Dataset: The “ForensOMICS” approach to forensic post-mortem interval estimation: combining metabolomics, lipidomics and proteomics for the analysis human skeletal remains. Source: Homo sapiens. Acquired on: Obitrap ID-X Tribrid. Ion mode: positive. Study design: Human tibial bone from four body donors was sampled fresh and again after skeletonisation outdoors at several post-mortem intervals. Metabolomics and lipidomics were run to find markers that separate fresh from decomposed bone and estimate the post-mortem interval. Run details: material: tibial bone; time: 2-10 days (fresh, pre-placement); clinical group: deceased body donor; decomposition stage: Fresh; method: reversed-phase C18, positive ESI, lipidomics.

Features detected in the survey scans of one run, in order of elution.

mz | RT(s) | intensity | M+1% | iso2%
532.384 | 127 | 9.2e5 | - | -
395.277 | 127 | 9.1e5 | 26 | -
1080.797 | 127 | 8.3e5 | 47 | -
393.262 | 127 | 8.1e5 | - | -
372.311 | 127 | 7.7e5 | 38 | -
576.410 | 127 | 7.6e5 | - | -
948.718 | 127 | 7.5e5 | 64 | -
586.452 | 127 | 7.2e5 | - | -
630.478 | 127 | 6.9e5 | - | -
614.447 | 127 | 6.9e5 | - | -
366.322 | 127 | 6.7e5 | - | -
658.475 | 127 | 6.7e5 | - | -
702.500 | 127 | 6.6e5 | - | -
726.552 | 127 | 6.4e5 | 42 | -
908.650 | 127 | 6.2e5 | - | -
592.754 | 127 | 5.8e5 | - | -
733.449 | 127 | 5.7e5 | - | -
1096.792 | 127 | 5.7e5 | - | -
1009.741 | 127 | 5.6e5 | - | -
394.300 | 127 | 5.6e5 | - | -
902.125 | 127 | 5.5e5 | - | -
879.610 | 127 | 5.2e5 | - | -
876.660 | 127 | 4.9e5 | - | -
489.340 | 127 | 4.8e5 | - | -
588.447 | 127 | 4.7e5 | - | -
355.284 | 127 | 4.7e5 | - | -
1168.849 | 127 | 4.7e5 | 82 | -
1037.775 | 127 | 4.2e5 | - | -
964.712 | 127 | 4.2e5 | - | -
1125.825 | 127 | 4.1e5 | - | -
507.369 | 127 | 4.1e5 | 76 | -
485.356 | 127 | 4.1e5 | - | -
716.518 | 127 | 4.1e5 | - | -
651.455 | 127 | 4.1e5 | - | -
865.594 | 127 | 3.9e5 | 127 | -
406.280 | 128 | 4.1e5 | - | -
396.332 | 129 | 2.4e6 | 18 | 55
371.327 | 129 | 1.6e6 | 19 | -
544.339 | 129 | 1.6e6 | 31 | 25
732.446 | 129 | 9.2e5 | - | -
